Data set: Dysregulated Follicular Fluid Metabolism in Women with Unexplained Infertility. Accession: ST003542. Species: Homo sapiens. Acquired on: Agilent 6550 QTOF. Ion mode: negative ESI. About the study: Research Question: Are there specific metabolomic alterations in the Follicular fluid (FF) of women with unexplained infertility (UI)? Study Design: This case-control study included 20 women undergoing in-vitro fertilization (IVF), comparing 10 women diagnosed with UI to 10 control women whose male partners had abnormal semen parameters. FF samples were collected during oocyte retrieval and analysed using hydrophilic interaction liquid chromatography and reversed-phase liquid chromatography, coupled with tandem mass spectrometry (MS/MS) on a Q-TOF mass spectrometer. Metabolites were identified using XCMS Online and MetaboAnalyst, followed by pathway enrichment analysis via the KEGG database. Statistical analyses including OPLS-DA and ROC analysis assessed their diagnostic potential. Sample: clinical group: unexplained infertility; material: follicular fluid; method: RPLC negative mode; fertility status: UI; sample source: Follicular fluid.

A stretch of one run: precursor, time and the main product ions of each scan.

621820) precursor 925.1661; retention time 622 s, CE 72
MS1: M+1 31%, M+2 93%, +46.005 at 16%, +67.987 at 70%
+++, above 50% of base peak: 583.0674 / 543.0537 / 483.0388 / 463.0322 / 443.0256 | ++, 15-50%: 677.3433 / 605.0230 / 604.0811 / 603.0732 / 576.9960 / 563.0665 / 544.0577 / 523.0480 / 521.0590 / 521.0282 / 504.0564 / 503.0467 / 493.0458 / 484.0448 / 478.0405 / 464.0319 / 435.0487 / 427.1786 / 386.0326 / 321.0944 / 299.0185 / 148.0789 / 119.0088

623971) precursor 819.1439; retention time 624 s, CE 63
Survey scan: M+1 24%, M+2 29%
+++, above 50% of base peak: 470.9736 / 447.2864 / 390.9794 / 318.9815 / 281.2393 / 279.2252 / 205.1557 / 183.9966 | ++, 15-50%: 628.8717 / 554.1669 / 514.9829 / 512.9305 / 483.9758 / 467.9935 / 464.0561 / 446.9845 / 439.9850 / 342.9760 / 326.1811 / 321.1805 / 298.9960 / 274.9864 / 255.1480 / 249.1483 / 183.0088 / 171.8879 / 155.0258 / 152.9947

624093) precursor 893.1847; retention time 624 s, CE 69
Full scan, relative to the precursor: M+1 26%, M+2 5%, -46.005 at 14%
+++, above 50% of base peak: 607.0969 / 547.0856 / 507.0749 / 469.0567 / 427.0521 / 337.0400 / 325.1781 / 322.2675 / 288.9832 / 276.7829 / 170.9836 / 125.0944 | ++, 15-50%: 627.1108 / 587.0856 / 587.0668 / 527.0808 / 511.0547 / 496.0227 / 487.0729 / 447.0566 / 384.0306 / 364.9826 / 342.2067 / 311.2061 / 271.1305 / 240.9776 / 221.1098 / 101.0228

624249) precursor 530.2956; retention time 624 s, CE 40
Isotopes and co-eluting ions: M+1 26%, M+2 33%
+++, above 50% of base peak: 255.2295 | ++, 15-50%: 256.2327 | +, below 15%: 513.4268 / 473.2793 / 469.4369 / 255.1821 / 242.0771 / 234.9094 / 224.0653 / 168.0396 / 152.9822

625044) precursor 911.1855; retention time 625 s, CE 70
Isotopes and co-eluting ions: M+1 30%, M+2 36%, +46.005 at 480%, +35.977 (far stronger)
+++, above 50% of base peak: 630.9722 / 526.9604 / 514.9602 / 512.9934 / 509.0027 / 474.9980 / 418.0372 / 379.0042 / 364.9770 / 354.9479 / 352.9757 / 339.1973 / 311.1667 / 304.0516 / 279.1230 / 278.9816 / 208.9974 / 204.9861 / 199.1307 / 181.9980 / 175.1078 / 148.0531 / 139.1121 / 135.0362 / 128.8622 / 122.9958 / 120.9889 / 108.9891

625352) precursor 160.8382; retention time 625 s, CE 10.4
+++, above 50% of base peak: 160.8408 | ++, 15-50%: 143.8575 | +, below 15%: 102.9616

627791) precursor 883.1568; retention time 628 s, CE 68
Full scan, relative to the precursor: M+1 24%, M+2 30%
+++, above 50% of base peak: 566.0291 / 409.0310 / 268.0316 | ++, 15-50%: 626.9286 / 609.4030 / 581.0996 / 545.0651 / 531.9672 / 512.9622 / 509.9933 / 506.9748 / 496.0072 / 487.0297 / 480.1222 / 462.9821 / 461.9787 / 461.0074 / 458.9764 / 457.0151 / 443.1736 / 402.9967 / 384.9979 / 370.0085 / 325.1559 / 182.9810 / 138.0014 / 111.0422 / 109.0572

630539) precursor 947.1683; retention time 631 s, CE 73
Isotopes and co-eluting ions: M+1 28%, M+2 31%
+++, above 50% of base peak: 533.9287 / 488.9831 / 473.0530 / 471.0335 / 465.0523 / 455.0373 / 441.0367 / 412.9836 / 396.9591 / 307.9877 / 274.0680 | ++, 15-50%: 601.0455 / 600.9772 / 590.9638 / 572.0913 / 565.0064 / 559.9657 / 559.9360 / 511.0554 / 452.0446 / 445.0229 / 346.0309 / 329.1861 / 323.9948 / 228.9798 / 121.0610 | +, below 15%: 721.9661 / 415.9787

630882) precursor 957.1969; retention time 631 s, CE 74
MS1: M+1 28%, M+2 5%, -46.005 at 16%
+++, above 50% of base peak: 611.0992 / 591.0925 / 571.0887 / 511.0678 / 492.0615 / 483.9986 / 471.0619 / 471.0188 / 118.9897 | ++, 15-50%: 632.1156 / 592.0902 / 557.2286 / 551.0823 / 531.0757 / 511.0418 / 501.0849 / 491.0651 / 476.0421 / 469.0028 / 451.0512 / 406.0503 / 364.0258 / 274.9906 / 236.9930 / 203.0688 / 127.0334 / 112.9877 / 100.9325

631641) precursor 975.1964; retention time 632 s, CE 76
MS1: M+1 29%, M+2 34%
+++, above 50% of base peak: 717.1065 / 359.0334 / 154.9894 | ++, 15-50%: 670.1070 / 640.9811 / 610.1542 / 597.0745 / 581.0893 / 579.0692 / 578.0427 / 542.0696 / 504.0424 / 454.9923 / 440.9977 / 399.1267 / 388.8986 / 361.0151 / 340.2033 / 332.9908 / 315.1194 / 276.9867 / 255.2309 / 229.9926 / 228.9848 / 195.1058 / 186.9967 / 152.9922 / 115.0734

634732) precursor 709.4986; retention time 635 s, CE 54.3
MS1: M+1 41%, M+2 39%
+++, above 50% of base peak: 168.0403 | +, below 15%: 660.5118 / 659.5037 / 427.9889 / 421.2752 / 414.9748 / 391.0085 / 302.9930 / 273.1871 / 255.2308 / 207.1349 / 176.0479 / 169.0422 / 140.0093 / 126.0616 / 121.0610 / 108.9847

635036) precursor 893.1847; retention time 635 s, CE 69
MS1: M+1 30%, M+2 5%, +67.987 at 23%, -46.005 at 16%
+++, above 50% of base peak: 587.0853 / 567.0959 / 564.9654 / 508.0773 / 487.0748 / 484.9645 / 467.0643 / 450.0064 / 411.9534 / 342.9934 / 288.9763 / 287.0042 / 280.2594 / 182.0257 / 181.0314 / 163.0399 / 101.0210 | ++, 15-50%: 519.9813 / 490.3469 / 458.0959 / 388.9938 / 385.9985 / 346.9832 / 266.9837 / 252.9725 / 173.0403 / 152.8829 / 125.0590

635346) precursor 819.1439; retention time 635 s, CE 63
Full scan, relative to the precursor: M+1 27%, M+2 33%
+++, above 50% of base peak: 325.1808 / 205.1549 | ++, 15-50%: 583.9771 / 552.9832 / 547.0531 / 512.9714 / 495.2816 / 466.9874 / 462.9760 / 457.0391 / 435.2498 / 410.9696 / 380.0193 / 345.0142 / 344.9827 / 326.1860 / 324.1643 / 311.1927 / 291.0398 / 280.2300 / 279.2313 / 262.9595 / 254.9809 / 230.9760 / 224.9930 / 132.9851 / 122.9822 / 118.9328

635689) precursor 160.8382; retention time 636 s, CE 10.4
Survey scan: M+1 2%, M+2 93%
+++, above 50% of base peak: 160.8385 | ++, 15-50%: 118.9935 / 118.0243 / 117.9173 | +, below 15%: 119.9487

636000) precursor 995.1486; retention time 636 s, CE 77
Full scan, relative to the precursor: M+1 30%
+++, above 50% of base peak: 734.9525 / 688.4088 / 685.0967 / 671.0435 / 599.0160 / 578.0840 / 558.0375 / 553.0927 / 542.9779 / 524.9733 / 517.9756 / 504.9733 / 496.9925 / 494.1021 / 473.2810 / 424.9714 / 422.9847 / 394.0245 / 388.9799 / 366.9891 / 292.9917 / 291.1549 / 291.1055 / 211.1120 / 119.0467 / 112.9830 / 108.0088 | ++, 15-50%: 638.0008

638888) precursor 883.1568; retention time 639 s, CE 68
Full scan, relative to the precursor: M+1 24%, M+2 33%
+++, above 50% of base peak: 556.9738 / 547.2834 / 489.9152 / 488.8923 / 486.9787 / 483.9703 / 470.9761 / 443.0326 / 442.9672 / 436.9778 / 426.9765 / 361.0087 / 350.9781 / 315.0942 / 283.2575 / 281.2223 / 241.1777 / 224.0642 / 205.0346 / 190.9897 / 179.0321 / 153.0509 / 138.8783 | ++, 15-50%: 648.9843 / 638.9552 / 565.0479 / 524.3356 / 342.0005

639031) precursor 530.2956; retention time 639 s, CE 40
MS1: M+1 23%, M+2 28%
+++, above 50% of base peak: 255.2298 | ++, 15-50%: 256.2341 | +, below 15%: 515.4371 / 513.4233 / 489.4634 / 471.4580 / 470.4385 / 302.9812 / 266.9857 / 257.2372 / 256.1776 / 255.1754 / 224.0665 / 216.9857 / 168.0412 / 152.9933

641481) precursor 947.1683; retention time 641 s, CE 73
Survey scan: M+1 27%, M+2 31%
+++, above 50% of base peak: 887.7882 / 506.9625 / 426.9780 / 380.9730 / 379.2216 / 312.0116 / 302.9906 / 283.9786 / 266.9837 / 266.0971 / 255.2304 | ++, 15-50%: 759.9930 / 643.8606 / 573.9781 / 511.1420 / 470.9806 / 428.9740 / 391.0497 / 314.9693 / 277.1780 / 265.9890 / 230.9864 / 222.9755 / 210.9703 / 183.0010 / 166.9884 / 152.0665 / 131.8864

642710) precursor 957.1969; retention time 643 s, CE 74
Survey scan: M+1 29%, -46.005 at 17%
+++, above 50% of base peak: 631.1112 / 591.0983 / 571.0825 / 442.0495 | ++, 15-50%: 659.0641 / 612.1004 / 611.0878 / 580.9782 / 556.8626 / 551.0883 / 532.0730 / 515.0620 / 514.9671 / 512.9624 / 473.0251 / 452.9821 / 324.1640 / 304.9785 / 302.3570 / 275.9968 / 252.9767 / 249.1455 / 233.8766 / 191.0990 / 167.1054 / 152.9945 / 145.0598 / 112.9859

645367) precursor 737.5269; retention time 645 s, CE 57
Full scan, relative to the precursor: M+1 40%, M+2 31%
+++, above 50% of base peak: 168.0405 | +, below 15%: 687.5370 / 279.2309 / 255.2288 / 169.0455

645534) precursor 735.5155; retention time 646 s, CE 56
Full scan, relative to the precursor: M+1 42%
+++, above 50% of base peak: 168.0404 | +, below 15%: 688.5404 / 687.5396 / 685.5223 / 169.0429

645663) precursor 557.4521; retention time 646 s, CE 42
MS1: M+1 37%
+++, above 50% of base peak: 283.2601 | ++, 15-50%: 541.4504 / 539.4389 / 495.4519 / 284.2630 | +, below 15%: 557.4537 / 542.4551 / 541.3977 / 540.4455 / 515.4762 / 513.4695 / 498.4725 / 497.4682 / 496.4539 / 359.9778 / 317.0007 / 281.2466 / 279.2258 / 277.2127 / 266.9728 / 224.0667 / 214.1943 / 202.9905 / 195.1351 / 181.1205 / 181.1060 / 168.0400 / 152.9940

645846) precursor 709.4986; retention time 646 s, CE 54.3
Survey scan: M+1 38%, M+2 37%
+++, above 50% of base peak: 168.0399 | +, below 15%: 660.5049 / 659.5043 / 488.9679 / 440.9760 / 395.9770 / 302.9870 / 199.1690 / 175.1061 / 169.0424 / 168.0807

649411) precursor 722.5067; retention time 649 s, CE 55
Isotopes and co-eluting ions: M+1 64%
+++, above 50% of base peak: 303.2297 / 168.0399 | ++, 15-50%: 304.2324 / 279.2288 / 239.2351 / 196.0353 / 140.0102 | +, below 15%: 639.0696 / 560.9844 / 513.0884 / 436.2777 / 418.2722 / 418.2395 / 402.9828 / 330.9892 / 319.9960 / 306.9745 / 305.2393 / 259.2400 / 249.1775 / 237.0159 / 205.1910 / 177.1225 / 177.0857 / 169.0440 / 162.9898 / 137.1315 / 121.9951

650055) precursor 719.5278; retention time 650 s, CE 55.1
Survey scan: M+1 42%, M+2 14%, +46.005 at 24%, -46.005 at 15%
+++, above 50% of base peak: 168.0398 | ++, 15-50%: 303.2293 / 140.0096 | +, below 15%: 673.5171 / 660.4428 / 659.5109 / 437.2836 / 436.2791 / 418.2604 / 304.2295 / 301.2117 / 285.2098 / 279.2296 / 259.2385 / 239.2339 / 239.2173 / 210.1568 / 205.1919 / 197.0340 / 196.0343 / 179.0321 / 177.0946 / 170.0400 / 169.0429 / 168.1038 / 163.0789 / 163.0115 / 136.9984

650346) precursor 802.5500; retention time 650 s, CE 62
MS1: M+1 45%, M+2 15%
+++, above 50% of base peak: 279.2290 | ++, 15-50%: 280.2322 / 255.2289 | +, below 15%: 520.8708 / 504.9653 / 426.9782 / 376.9946 / 355.9720 / 303.2301 / 282.2459 / 281.2410 / 270.9807 / 270.2140 / 257.2321 / 256.2329 / 255.1808 / 253.2109 / 241.2096 / 224.0663 / 178.1299 / 168.0392 / 152.9930 / 129.8419 / 127.1112 / 123.0777 / 112.9801 / 102.9547 / 102.9361

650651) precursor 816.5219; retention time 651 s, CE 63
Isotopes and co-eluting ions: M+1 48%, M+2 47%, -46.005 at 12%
+++, above 50% of base peak: 279.2290 | ++, 15-50%: 303.2283 / 280.2304 / 255.2296 / 168.0398 | +, below 15%: 323.0080 / 306.2444 / 305.2397 / 304.2305 / 303.1974 / 295.2254 / 281.2451 / 279.2808 / 271.2190 / 259.2393 / 257.2371 / 256.2336 / 256.1932 / 255.1809 / 254.9816 / 225.2205 / 225.0660 / 224.0651 / 205.1918 / 169.0421 / 152.9913 / 116.9970 / 112.0778

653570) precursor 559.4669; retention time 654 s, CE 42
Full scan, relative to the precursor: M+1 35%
+++, above 50% of base peak: 499.4822 / 283.2602 | ++, 15-50%: 559.4680 / 544.4715 / 543.4714 / 542.4605 / 541.4557 / 498.4702 / 497.4693 / 284.2617 / 195.1331 | +, below 15%: 545.4883 / 518.4975 / 502.9650 / 501.4968 / 500.4832 / 497.4328 / 460.9936 / 379.1810 / 370.9690 / 334.9866 / 285.2647 / 281.2392 / 280.2303 / 240.9853 / 224.0657 / 221.1510 / 181.1206

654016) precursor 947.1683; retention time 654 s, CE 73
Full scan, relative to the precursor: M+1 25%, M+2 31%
+++, above 50% of base peak: 594.9498 / 571.0134 / 555.9667 / 538.9772 / 528.0130 / 478.9967 / 457.0078 / 455.0078 / 441.0061 / 424.9550 / 410.9767 / 402.9749 / 386.9568 / 385.9915 / 384.9749 / 381.9795 / 340.9711 / 308.9928 / 306.1042 / 272.0026 / 225.2175 / 177.1269 / 172.9922 / 155.9471 / 149.0217 / 130.9918 / 120.0402 / 108.0199

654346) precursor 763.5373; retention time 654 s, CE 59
+++, above 50% of base peak: 168.0399 | ++, 15-50%: 279.2287 / 255.2295 | +, below 15%: 714.5619 / 713.5442 / 384.9887 / 381.9728 / 304.2308 / 303.2283 / 283.2590 / 282.2491 / 281.2427 / 280.2311 / 267.9865 / 256.2363 / 253.2140 / 241.2100 / 231.2090 / 228.1984 / 227.1988 / 227.1761 / 196.0330 / 176.9783 / 169.0426 / 168.0048 / 152.9919 / 140.0089 / 121.9978

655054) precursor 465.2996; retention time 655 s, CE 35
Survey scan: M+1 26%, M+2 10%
+++, above 50% of base peak: 465.2990 | +, below 15%: 450.3256 / 448.9814 / 426.9861 / 421.2610 / 400.9777 / 398.9846 / 378.9750 / 366.1741 / 338.9999 / 338.1477 / 337.1836 / 337.1586 / 328.9667 / 326.2402 / 321.2783 / 320.9875 / 304.9950 / 292.9625 / 284.9944 / 279.0244 / 278.9780 / 271.9795 / 268.9846 / 267.0850 / 196.9979 / 192.9816 / 169.1163

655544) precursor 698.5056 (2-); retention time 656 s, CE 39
+++, above 50% of base peak: 279.2291 | ++, 15-50%: 281.2446 / 280.2321 | +, below 15%: 701.5443 / 638.9552 / 617.4540 / 440.9764 / 437.2757 / 436.2785 / 426.9902 / 419.2771 / 418.2673 / 405.3082 / 397.0215 / 305.0512 / 282.2475 / 280.1967 / 270.9756 / 256.2278 / 255.2281 / 253.2102 / 239.2343 / 214.6087 / 196.0359 / 179.0329 / 168.0389 / 141.0120 / 140.0099

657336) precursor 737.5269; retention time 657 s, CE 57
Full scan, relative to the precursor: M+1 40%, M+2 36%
+++, above 50% of base peak: 168.0403 | +, below 15%: 688.5422 / 687.5375 / 449.3073 / 279.2277 / 170.0437 / 169.0434 / 169.0177

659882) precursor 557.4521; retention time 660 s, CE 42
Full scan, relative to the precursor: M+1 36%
+++, above 50% of base peak: 284.2657 / 283.2605 | ++, 15-50%: 543.4642 / 541.4521 / 499.4822 / 497.4703 / 282.2472 / 281.2410 | +, below 15%: 542.9698 / 542.4585 / 539.4373 / 519.0054 / 496.4422 / 495.4449 / 416.2667 / 384.3310 / 370.9901 / 363.0030 / 353.0023 / 302.9738 / 295.2192 / 285.2710 / 279.2325 / 229.2068 / 229.0221 / 224.0643 / 216.9538 / 168.0389

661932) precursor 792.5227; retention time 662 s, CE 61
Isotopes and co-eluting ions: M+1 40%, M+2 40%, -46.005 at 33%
+++, above 50% of base peak: 279.2286 | ++, 15-50%: 280.2324 / 255.2284 | +, below 15%: 283.2538 / 282.2415 / 281.2439 / 280.1909 / 256.2325 / 224.0647 / 168.0397 / 152.9947

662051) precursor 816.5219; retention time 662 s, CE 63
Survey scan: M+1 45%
+++, above 50% of base peak: 303.2289 / 279.2296 / 255.2296 | ++, 15-50%: 305.2436 / 304.2323 / 281.2434 / 256.2314 / 224.0647 / 168.0396 | +, below 15%: 733.0831 / 306.2439 / 285.1584 / 281.1987 / 280.2338 / 271.2250 / 261.2199 / 260.2448 / 259.2394 / 257.2326 / 255.1699 / 245.1518 / 242.0705 / 231.2080 / 225.2175 / 225.0664 / 205.1892 / 130.9803 / 107.0809

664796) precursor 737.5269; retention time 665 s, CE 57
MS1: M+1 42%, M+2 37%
+++, above 50% of base peak: 168.0401 | +, below 15%: 687.5355 / 304.2300 / 281.2393 / 279.2275 / 169.0446 / 152.9926

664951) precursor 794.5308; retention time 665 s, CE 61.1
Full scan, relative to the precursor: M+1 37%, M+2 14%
+++, above 50% of base peak: 279.2286 / 255.2296 | ++, 15-50%: 281.2443 / 280.2325 | +, below 15%: 764.5245 / 605.9299 / 523.0508 / 359.9775 / 331.1895 / 298.9793 / 284.2603 / 283.2603 / 282.2495 / 279.2758 / 269.2416 / 267.2684 / 261.2212 / 257.2369 / 256.2308 / 255.1760 / 224.0651 / 169.0458 / 168.0403 / 164.0819 / 158.9971 / 152.9933 / 136.0900 / 124.0344

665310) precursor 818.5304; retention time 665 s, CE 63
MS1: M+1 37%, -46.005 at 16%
+++, above 50% of base peak: 305.2436 / 279.2287 / 255.2299 | ++, 15-50%: 281.2438 / 280.2312 / 256.2334 / 168.0407 | +, below 15%: 306.2457 / 304.2323 / 303.2251 / 303.1992 / 301.0073 / 285.2189 / 283.2591 / 282.2450 / 277.2075 / 260.2402 / 259.2352 / 257.2362 / 255.1863 / 225.2211 / 224.0650 / 206.1951 / 163.1489 / 152.9930 / 142.0798 / 120.1167 / 102.9985

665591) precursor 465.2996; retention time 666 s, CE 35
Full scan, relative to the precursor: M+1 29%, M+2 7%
+++, above 50% of base peak: 465.3003 | +, below 15%: 421.3900 / 407.9796 / 386.9772 / 385.9716 / 385.0074 / 384.9804 / 382.9872 / 382.3136 / 369.0238 / 368.0359 / 367.1011 / 334.9857 / 330.9768 / 328.9792 / 325.1741 / 316.9579 / 309.2374 / 294.9795 / 291.0992 / 270.9937 / 256.9396 / 253.9752 / 253.8867 / 252.9882 / 242.0061 / 170.9852 / 113.0900

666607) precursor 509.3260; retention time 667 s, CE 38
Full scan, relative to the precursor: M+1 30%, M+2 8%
+++, above 50% of base peak: 509.3220 / 243.0292 / 163.0727 | +, below 15%: 484.9727 / 450.9465 / 447.4413 / 429.3541 / 394.9640 / 384.9926 / 382.9888 / 381.9847 / 379.9813 / 346.9646 / 340.9771 / 326.9787 / 325.9721 / 305.0023 / 264.9873 / 264.9463 / 263.9960 / 244.0326 / 232.0193 / 230.9811 / 229.0234 / 180.0633 / 176.9944 / 164.0700 / 145.0050

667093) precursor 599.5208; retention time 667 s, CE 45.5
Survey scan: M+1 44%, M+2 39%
+++, above 50% of base peak: 376.9756 / 126.9017 / 120.9851 | ++, 15-50%: 560.9655 / 555.9641 / 460.9727 / 445.9766 / 439.9672 / 416.9712 / 413.9820 / 372.9890 / 370.9612 / 348.9777 / 343.0120 / 332.9852 / 296.9883 / 287.9991 / 283.1988 / 263.1402 / 234.9943 / 224.0068 / 218.9750 / 204.9798 / 180.9900 / 177.1593 / 158.9863 / 143.0702 / 110.0339

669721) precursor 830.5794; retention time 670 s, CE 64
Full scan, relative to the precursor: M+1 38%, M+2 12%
+++, above 50% of base peak: 279.2294 | ++, 15-50%: 283.2592 / 280.2323 / 255.2293 / 241.0075 / 152.9926 | +, below 15%: 503.9574 / 408.0108 / 315.1584 / 307.2537 / 306.2486 / 297.0333 / 284.2620 / 282.2455 / 281.2413 / 279.1746 / 270.2480 / 269.2489 / 256.2322 / 253.2152 / 224.0649 / 222.9966 / 181.0548 / 179.0459 / 170.9991 / 168.0392 / 132.0421 / 131.1055

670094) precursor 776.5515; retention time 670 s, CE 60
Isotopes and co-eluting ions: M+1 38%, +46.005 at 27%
+++, above 50% of base peak: 279.2287 / 255.2287 / 168.0402 | ++, 15-50%: 331.2616 / 303.2305 / 281.2438 / 280.2333 / 256.2321 / 253.2107 / 196.0339 | +, below 15%: 690.1280 / 467.3335 / 446.3007 / 329.2450 / 327.2227 / 305.2421 / 282.2447 / 277.2133 / 231.2033 / 227.2014 / 221.1321 / 203.9924 / 170.0388 / 169.0379 / 163.0132 / 152.9945 / 140.0108 / 101.0227

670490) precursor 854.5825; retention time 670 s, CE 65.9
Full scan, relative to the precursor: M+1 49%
+++, above 50% of base peak: 255.2293 / 241.0083 | ++, 15-50%: 303.2270 / 284.2643 / 283.2597 / 168.0397 / 152.9917 | +, below 15%: 553.2670 / 315.0429 / 307.2554 / 306.2497 / 305.2442 / 304.2321 / 297.0362 / 282.2456 / 281.2419 / 280.2337 / 279.2276 / 259.2380 / 259.0190 / 256.2330 / 231.2085 / 224.0643 / 222.9978 / 206.1932 / 205.1920 / 151.8988 / 101.0234

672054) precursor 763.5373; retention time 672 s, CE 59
+++, above 50% of base peak: 168.0398 | ++, 15-50%: 303.2292 / 255.2293 | +, below 15%: 715.5641 / 713.5497 / 458.9813 / 449.3046 / 428.9760 / 337.3417 / 331.2574 / 305.2398 / 304.2324 / 304.1760 / 285.2219 / 283.2605 / 282.2489 / 281.2398 / 279.2277 / 259.2364 / 256.2329 / 253.2125 / 224.0667 / 177.0905 / 171.0034 / 169.0442 / 157.0095 / 152.9931 / 140.0093

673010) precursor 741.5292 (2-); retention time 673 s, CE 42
+++, above 50% of base peak: 279.2286 | ++, 15-50%: 281.2442 / 280.2316 / 255.2286 | +, below 15%: 743.6011 / 689.5533 / 480.3017 / 462.2958 / 283.2589 / 282.2474 / 281.1960 / 256.2305 / 224.0643 / 168.0397 / 152.9931 / 140.0084

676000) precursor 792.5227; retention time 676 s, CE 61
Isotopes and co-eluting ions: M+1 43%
+++, above 50% of base peak: 279.2290 / 255.2286 | ++, 15-50%: 281.2441 / 280.2313 | +, below 15%: 303.2288 / 283.2576 / 282.2491 / 256.2320 / 254.9802 / 224.0627 / 168.0403 / 152.9919

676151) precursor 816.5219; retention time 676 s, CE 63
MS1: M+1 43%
+++, above 50% of base peak: 279.2279 / 255.2288 | ++, 15-50%: 305.2443 / 303.2285 / 281.2430 / 256.2336 / 168.0397 | +, below 15%: 612.9614 / 493.0415 / 307.2571 / 306.2473 / 304.2321 / 287.2210 / 285.2185 / 283.2599 / 282.2452 / 280.2278 / 260.2427 / 259.2377 / 231.2082 / 224.0643 / 205.1882 / 194.0570 / 170.0444 / 169.0409 / 163.0686 / 144.9631 / 139.0710

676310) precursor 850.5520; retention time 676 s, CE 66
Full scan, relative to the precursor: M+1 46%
+++, above 50% of base peak: 255.2285 / 168.0393 | ++, 15-50%: 303.2267 / 283.2592 / 281.2426 / 256.2322 / 224.0648 | +, below 15%: 568.9614 / 383.2135 / 340.9813 / 331.2615 / 329.2388 / 327.2200 / 306.2444 / 305.2417 / 304.2358 / 284.2210 / 283.2369 / 282.2486 / 279.2283 / 257.2211 / 256.1828 / 217.1139 / 176.1429 / 175.1444 / 149.1304 / 113.0510 / 107.0810

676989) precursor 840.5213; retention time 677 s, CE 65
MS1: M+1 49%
+++, above 50% of base peak: 255.2288 | ++, 15-50%: 303.2260 / 283.2580 / 281.2446 / 224.0655 / 168.0386 | +, below 15%: 657.0018 / 517.0922 / 453.9614 / 327.2322 / 305.2448 / 301.2130 / 284.9948 / 279.2277 / 259.2394 / 257.2361 / 256.2306 / 255.9805 / 255.1643 / 242.0720 / 229.1908 / 225.0713 / 196.1334 / 163.0737 / 149.1308 / 135.1143 / 121.0996 / 115.0542
